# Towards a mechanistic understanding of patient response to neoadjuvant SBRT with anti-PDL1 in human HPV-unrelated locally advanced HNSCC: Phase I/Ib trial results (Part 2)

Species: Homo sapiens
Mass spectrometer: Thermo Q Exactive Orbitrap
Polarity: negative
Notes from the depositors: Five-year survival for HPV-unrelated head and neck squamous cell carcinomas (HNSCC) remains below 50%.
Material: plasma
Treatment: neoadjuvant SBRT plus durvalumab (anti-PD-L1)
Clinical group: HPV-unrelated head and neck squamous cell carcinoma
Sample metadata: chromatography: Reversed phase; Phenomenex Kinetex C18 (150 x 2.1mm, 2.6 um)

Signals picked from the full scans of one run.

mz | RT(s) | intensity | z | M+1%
148.070 | 165 | 1.4e4 | - | -
275.080 | 165 | 1.4e4 | - | -
122.054 | 165 | 1.4e4 | - | -
249.064 | 165 | 1.3e4 | - | -
181.039 | 165 | 1.3e4 | - | -
248.973 | 165 | 9.6e3 | - | -
609.528 | 166 | 5.9e4 | - | -
276.100 | 166 | 1.2e4 | - | -
158.911 | 166 | 1.1e4 | - | -
445.332 | 167 | 3.0e4 | - | -
284.267 | 167 | 1.3e4 | - | -
170.071 | 167 | 1.2e4 | - | -
199.081 | 167 | 1.2e4 | - | -
265.148 | 167 | 2.1e4 | - | -
868.607 | 167 | 2.0e4 | - | -
203.093 | 167 | 1.9e4 | - | -
377.300 | 167 | 1.6e4 | - | -
214.109 | 167 | 1.3e4 | - | -
152.009 | 167 | 1.3e4 | - | -
241.217 | 168 | 1.1e5 | - | -
166.025 | 168 | 1.6e4 | - | -
109.027 | 168 | 1.4e4 | - | -
179.021 | 170 | 1.9e4 | - | -
196.037 | 170 | 1.6e4 | - | -
232.037 | 170 | 1.6e4 | - | -
226.061 | 170 | 1.6e4 | - | -
127.016 | 170 | 1.5e4 | - | -
279.111 | 170 | 1.3e4 | - | -
887.561 | 170 | 4.8e4 | 1 | 49
121.028 | 170 | 4.3e4 | - | -
136.890 | 170 | 3.9e4 | - | -
818.590 | 170 | 3.8e4 | - | -
844.606 | 170 | 3.7e4 | - | -
534.408 | 170 | 3.4e4 | - | -
804.575 | 170 | 2.9e4 | - | -
862.553 | 170 | 2.9e4 | - | -
803.564 | 170 | 2.8e4 | - | -
842.591 | 170 | 2.6e4 | - | -
747.566 | 170 | 2.2e4 | - | -
605.406 | 170 | 2.2e4 | - | -
864.575 | 170 | 2.2e4 | - | -
826.560 | 170 | 2.1e4 | - | -
520.393 | 170 | 2.1e4 | - | -
221.121 | 170 | 1.9e4 | - | -
792.531 | 170 | 1.9e4 | - | -
125.054 | 170 | 1.3e4 | - | -
816.576 | 171 | 7.8e4 | 1 | 54
830.591 | 171 | 2.7e4 | - | -
103.029 | 171 | 1.9e4 | - | -
87.007 | 171 | 1.7e4 | - | -
215.104 | 171 | 1.6e4 | - | -
111.055 | 171 | 1.4e4 | - | -
122.054 | 171 | 1.2e4 | - | -
305.248 | 171 | 1.1e5 | - | -
139.050 | 171 | 1.4e4 | - | -
110.023 | 172 | 1.3e4 | - | -
179.023 | 172 | 2.8e4 | - | -
145.022 | 172 | 2.1e4 | - | -
173.070 | 172 | 1.9e4 | - | -
255.063 | 172 | 1.8e4 | - | -
104.000 | 172 | 1.8e4 | - | -
151.014 | 172 | 1.8e4 | - | -
127.016 | 172 | 1.7e4 | - | -
131.060 | 173 | 1.3e4 | - | -
209.046 | 173 | 1.8e4 | - | -
174.017 | 175 | 2.6e4 | - | -
174.049 | 175 | 2.5e4 | - | -
226.061 | 175 | 2.2e4 | - | -
255.100 | 175 | 2.0e4 | - | -
251.080 | 175 | 2.0e4 | - | -
279.075 | 175 | 1.9e4 | - | -
124.026 | 175 | 1.9e4 | - | -
198.065 | 175 | 1.9e4 | - | -
203.068 | 175 | 1.7e4 | - | -
194.021 | 175 | 1.7e4 | - | -
214.048 | 175 | 1.6e4 | - | -
238.073 | 175 | 1.5e4 | - | -
139.014 | 176 | 1.6e4 | - | -
452.278 | 176 | 3.0e4 | - | -
278.116 | 176 | 2.1e4 | - | -
792.532 | 176 | 2.0e4 | - | -
164.056 | 176 | 1.9e4 | - | -
170.071 | 176 | 1.9e4 | - | -
187.098 | 176 | 1.8e4 | - | -
215.104 | 176 | 1.7e4 | - | -
174.005 | 177 | 2.1e4 | - | -
188.033 | 177 | 2.1e4 | - | -
188.045 | 177 | 2.0e4 | - | -
125.054 | 177 | 1.7e4 | - | -
331.264 | 177 | 9.4e4 | - | -
478.293 | 177 | 3.0e4 | - | -
110.043 | 178 | 1.9e4 | - | -
169.034 | 178 | 2.1e4 | - | -
154.027 | 178 | 1.1e5 | - | -
519.390 | 178 | 6.3e4 | - | -
197.070 | 178 | 1.8e4 | - | -
114.008 | 179 | 9.8e4 | - | -
197.065 | 179 | 2.1e4 | - | -
181.015 | 179 | 2.0e4 | - | -
178.036 | 179 | 1.9e4 | - | -
191.093 | 179 | 1.9e4 | - | -
186.030 | 179 | 1.9e4 | - | -
126.030 | 180 | 6.3e4 | - | -
99.990 | 180 | 4.8e4 | - | -
179.020 | 180 | 3.6e4 | - | -
100.003 | 180 | 2.9e4 | - | -
192.015 | 180 | 2.7e4 | - | -
152.009 | 180 | 2.4e4 | - | -
203.068 | 180 | 2.3e4 | - | -
175.037 | 180 | 2.1e4 | - | -
100.022 | 180 | 2.0e4 | - | -
228.100 | 180 | 2.0e4 | - | -
114.018 | 180 | 2.1e4 | - | -
122.054 | 180 | 2.0e4 | - | -
176.093 | 180 | 1.8e4 | - | -
134.893 | 180 | 9.1e4 | - | -
840.575 | 180 | 2.8e4 | - | -
830.592 | 180 | 2.4e4 | - | -
509.361 | 180 | 2.2e4 | - | -
213.041 | 180 | 2.1e4 | - | -
122.071 | 180 | 2.0e4 | - | -
291.111 | 180 | 1.8e4 | - | -
155.001 | 181 | 3.0e4 | - | -
185.010 | 181 | 2.2e4 | - | -
114.008 | 182 | 8.1e4 | - | -
311.295 | 182 | 8.2e4 | - | -
178.049 | 182 | 2.2e4 | - | -
114.008 | 183 | 9.0e4 | - | -
180.018 | 183 | 2.5e4 | - | -
194.021 | 183 | 2.3e4 | - | -
251.080 | 183 | 2.0e4 | - | -
214.048 | 183 | 1.9e4 | - | -
173.070 | 183 | 2.3e4 | - | -
199.045 | 183 | 1.8e4 | - | -
174.049 | 184 | 2.9e4 | - | -
193.051 | 184 | 1.9e4 | - | -
254.116 | 184 | 2.0e4 | - | -
134.893 | 185 | 1.6e5 | - | -
351.221 | 185 | 1.6e5 | - | -
301.238 | 185 | 1.3e5 | - | -
136.890 | 185 | 4.9e4 | - | -
367.261 | 185 | 4.1e4 | - | -
391.316 | 185 | 3.7e4 | - | -
278.116 | 185 | 3.5e4 | - | -
325.184 | 185 | 3.3e4 | - | -
158.911 | 185 | 3.2e4 | - | -
217.047 | 185 | 2.8e4 | - | -
268.095 | 185 | 2.1e4 | - | -
279.075 | 185 | 2.0e4 | - | -
289.096 | 185 | 2.0e4 | - | -
145.022 | 185 | 2.8e4 | - | -
236.057 | 185 | 2.8e4 | - | -
203.068 | 185 | 2.6e4 | - | -
238.073 | 185 | 2.6e4 | - | -
164.057 | 185 | 2.4e4 | - | -
100.022 | 185 | 2.2e4 | - | -
221.045 | 185 | 2.2e4 | - | -
278.079 | 185 | 2.1e4 | - | -
237.064 | 186 | 2.3e4 | - | -
160.910 | 186 | 2.0e4 | - | -
818.589 | 187 | 2.5e4 | - | -
276.100 | 187 | 2.4e4 | - | -
214.109 | 187 | 2.1e4 | - | -
139.014 | 187 | 2.3e4 | - | -
194.021 | 188 | 2.5e4 | - | -
166.025 | 188 | 2.2e4 | - | -
108.032 | 188 | 2.1e4 | - | -
214.048 | 188 | 1.9e4 | - | -
611.544 | 188 | 1.3e5 | 1 | 39
377.236 | 188 | 8.7e4 | - | -
327.254 | 188 | 8.3e4 | - | -
317.225 | 188 | 4.9e4 | - | -
141.029 | 188 | 2.5e4 | - | -
172.070 | 188 | 3.4e4 | - | -
114.018 | 188 | 2.2e4 | - | -
181.015 | 188 | 1.9e4 | - | -
215.057 | 191 | 2.3e4 | - | -
155.023 | 192 | 1.6e5 | - | -
168.043 | 192 | 8.4e4 | - | -
307.264 | 192 | 8.1e4 | - | -
139.025 | 192 | 5.6e4 | - | -
189.052 | 192 | 4.5e4 | - | -
137.022 | 192 | 4.2e4 | - | -
231.063 | 192 | 3.6e4 | - | -
127.016 | 192 | 3.2e4 | - | -
235.048 | 192 | 2.7e4 | - | -
239.032 | 192 | 2.6e4 | - | -
122.071 | 192 | 2.2e4 | - | -
148.025 | 192 | 1.7e5 | - | -
175.025 | 192 | 1.6e5 | - | -
154.027 | 192 | 1.6e5 | - | -
199.073 | 192 | 1.6e5 | - | -
105.032 | 192 | 1.5e5 | - | -
221.057 | 192 | 1.5e5 | - | -
148.033 | 192 | 1.4e5 | - | -
183.067 | 192 | 1.4e5 | - | -
114.008 | 192 | 1.3e5 | - | -
227.068 | 192 | 1.3e5 | - | -
193.026 | 192 | 1.3e5 | - | -
128.024 | 192 | 1.3e5 | - | -
